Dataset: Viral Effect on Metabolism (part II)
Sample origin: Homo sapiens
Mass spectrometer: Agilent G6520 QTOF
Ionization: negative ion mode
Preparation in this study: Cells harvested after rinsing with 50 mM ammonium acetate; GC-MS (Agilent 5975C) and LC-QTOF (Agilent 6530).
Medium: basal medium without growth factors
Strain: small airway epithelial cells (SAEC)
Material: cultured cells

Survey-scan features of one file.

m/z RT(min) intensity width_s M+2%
306.028 10.83 1.2e3 21 -
612.796 10.84 3.6e3 37 -
416.895 10.84 2.6e3 38 -
352.861 10.84 2.3e3 66 -
546.826 10.84 2.0e3 42 -
419.987 10.84 1.6e3 18 -
302.951 10.84 1.6e3 15 -
328.896 10.84 1.5e3 51 -
286.906 10.84 1.5e3 7 -
367.116 10.84 1.4e3 20 -
466.954 10.84 1.3e3 66 -
516.856 10.84 1.3e3 18 -
564.874 10.84 1.2e3 15 -
271.949 10.84 1.1e3 19 -
512.832 10.84 1.1e3 41 -
440.860 10.86 3.4e3 40 -
456.835 10.86 2.0e3 53 -
930.687 10.86 1.9e3 16 -
300.989 10.86 1.6e3 29 -
368.900 10.86 1.4e3 8 -
564.325 10.86 1.2e3 29 -
498.887 10.86 1.2e3 17 -
164.978 10.88 3.7e3 66 -
506.832 10.88 3.6e3 41 -
280.977 10.88 3.1e3 114 -
718.760 10.88 2.0e3 35 -
562.800 10.88 1.7e3 43 -
362.972 10.88 1.4e3 10 -
254.957 10.88 1.4e3 8 -
346.018 10.88 1.1e3 48 -
269.043 10.88 1.1e3 12 -
824.725 10.89 3.0e3 29 -
143.021 10.91 2.1e3 53 -
277.025 10.91 1.6e3 18 -
255.026 10.91 1.2e3 22 -
296.123 10.93 1.7e3 13 -
286.100 10.93 1.2e3 17 -
362.976 10.94 1.1e3 10 -
242.949 10.96 1.5e3 24 -
296.120 10.96 1.3e3 13 -
365.258 10.96 1.1e3 18 -
242.946 10.98 1.7e3 7 -
639.086 10.98 1.1e3 11 -
679.077 10.98 1.1e3 17 -
405.178 10.99 2.6e3 19 -
573.115 10.99 1.3e3 17 -
163.048 11.01 3.4e3 18 -
431.098 11.01 3.3e3 22 -
631.075 11.01 2.5e3 17 -
608.947 11.01 2.5e3 30 -
521.030 11.01 2.5e3 27 -
565.106 11.01 2.4e3 16 -
674.921 11.01 2.0e3 25 -
533.122 11.01 1.8e3 20 -
737.041 11.01 1.7e3 18 -
165.063 11.01 1.4e3 12 -
343.129 11.01 1.4e3 38 -
518.182 11.01 1.2e3 11 -
367.050 11.01 1.1e3 44 -
419.150 11.03 3.7e3 16 -
455.056 11.03 3.1e3 24 -
253.074 11.03 2.1e3 46 -
427.160 11.03 2.0e3 16 -
229.086 11.03 1.8e3 12 -
537.062 11.03 1.7e3 18 -
371.184 11.03 1.5e3 35 -
541.147 11.03 1.5e3 26 -
603.033 11.03 1.5e3 16 -
480.972 11.03 1.5e3 27 -
461.286 11.03 1.4e3 32 -
391.106 11.04 3.3e3 34 -
459.142 11.04 3.3e3 13 -
497.069 11.04 3.2e3 22 -
525.112 11.04 3.0e3 16 -
518.957 11.04 1.5e3 56 -
520.953 11.04 1.1e3 12 -
626.994 11.04 1.1e3 6 -
249.080 11.06 3.4e3 31 -
273.044 11.06 2.8e3 15 -
473.114 11.06 1.6e3 16 -
309.019 11.06 1.5e3 10 -
714.915 11.06 1.2e3 21 -
513.094 11.06 1.2e3 8 -
579.074 11.06 1.2e3 35 -
444.973 11.06 1.2e3 37 -
580.373 11.06 1.1e3 19 -
544.988 11.08 2.4e3 26 -
330.982 11.08 1.7e3 115 -
274.054 11.08 1.5e3 21 -
395.188 11.08 1.3e3 32 -
624.922 11.08 1.3e3 29 -
435.171 11.08 1.3e3 30 -
777.034 11.08 1.2e3 17 -
220.064 11.08 1.2e3 21 -
269.029 11.08 1.1e3 13 -
435.280 11.08 1.1e3 9 -
285.048 11.09 3.7e3 61 -
439.029 11.09 3.7e3 34 -
205.053 11.09 2.8e3 59 -
501.153 11.09 1.2e3 15 -
281.107 11.09 1.2e3 22 -
391.019 11.09 1.1e3 24 -
146.046 11.11 1.7e3 25 -
349.026 11.11 1.2e3 18 -
515.288 11.11 1.2e3 12 -
334.067 11.11 1.2e3 34 -
143.102 11.13 1.5e3 13 -
380.980 11.13 1.3e3 22 -
414.989 11.13 1.3e3 39 -
186.093 11.13 1.2e3 21 -
840.701 11.13 1.1e3 40 -
479.018 11.14 2.3e3 18 -
584.962 11.14 1.3e3 21 -
334.137 11.14 1.2e3 23 -
390.252 11.16 1.1e3 25 -
249.032 11.18 2.3e3 9 -
244.905 11.18 1.4e3 34 -
162.961 11.18 1.2e3 55 -
325.034 11.18 1.1e3 8 -
473.276 11.18 1.1e3 16 -
230.986 11.19 2.0e3 123 -
360.991 11.19 1.3e3 37 -
255.103 11.19 1.2e3 14 -
482.876 11.23 1.2e3 13 -
427.014 11.24 2.6e3 12 -
254.959 11.26 1.6e3 37 -
242.945 11.26 1.4e3 8 -
277.025 11.26 1.2e3 44 -
472.257 11.26 1.1e3 6 -
271.022 11.26 1.1e3 13 -
253.073 11.28 1.8e3 28 -
532.967 11.28 1.7e3 21 -
511.321 11.29 1.2e3 5 -
156.954 11.31 2.6e3 109 -
262.949 11.31 2.1e3 37 -
286.907 11.31 1.6e3 19 -
473.282 11.31 1.2e3 38 -
211.066 11.31 1.1e3 12 -
435.282 11.31 1.1e3 14 -
217.084 11.33 2.3e3 39 -
238.958 11.33 1.3e3 51 -
178.984 11.33 1.1e3 26 -
345.070 11.34 2.5e3 10 -
416.841 11.34 2.0e3 73 -
143.105 11.34 1.9e3 18 -
229.087 11.34 1.1e3 13 -
310.877 11.36 2.4e3 39 -
427.005 11.36 2.0e3 6 -
368.908 11.36 1.6e3 26 -
244.904 11.36 1.5e3 8 -
299.064 11.36 1.4e3 15 -
247.983 11.36 1.2e3 30 -
472.251 11.36 1.1e3 16 -
494.976 11.38 1.3e3 47 -
448.269 11.39 1.1e3 21 -
273.043 11.41 2.1e3 27 -
544.984 11.41 1.4e3 15 -
255.026 11.43 1.4e3 26 -
309.024 11.43 1.2e3 33 -
480.971 11.43 1.1e3 41 -
289.075 11.44 2.2e3 19 -
248.051 11.44 1.1e3 10 -
478.963 11.46 1.6e3 30 -
394.974 11.46 1.1e3 66 -
339.046 11.48 1.9e3 23 -
358.171 11.48 1.7e3 13 -
514.294 11.48 1.2e3 23 -
388.818 11.48 1.1e3 61 -
345.074 11.49 2.3e3 23 -
241.217 11.49 1.8e3 108 -
389.028 11.49 1.3e3 33 -
476.177 11.49 1.1e3 13 -
450.972 11.51 1.8e3 8 -
235.181 11.51 1.8e3 159 -
211.065 11.51 1.4e3 14 -
597.402 11.51 1.1e3 19 -
494.296 11.53 1.1e3 19 -
245.048 11.53 1.0e3 10 -
275.053 11.54 1.2e3 33 -
489.285 11.56 1.7e3 37 -
349.033 11.56 1.5e3 17 -
218.986 11.56 1.2e3 24 -
262.075 11.56 1.1e3 26 -
135.971 11.56 1.1e3 78 -
263.010 11.58 2.8e3 37 -
435.283 11.58 1.2e3 8 -
165.059 11.58 1.1e3 12 -
248.046 11.58 1.0e3 10 -
143.107 11.59 1.8e3 103 -
412.992 11.59 1.7e3 71 -
276.942 11.59 1.5e3 92 -
325.037 11.59 1.5e3 20 -
283.064 11.59 1.1e3 24 -
249.077 11.61 1.8e3 12 -
267.036 11.61 1.3e3 35 -
430.972 11.61 1.2e3 17 -
463.290 11.61 1.2e3 26 -
274.055 11.63 1.9e3 42 -
461.288 11.63 1.5e3 16 -
417.270 11.63 1.1e3 52 -
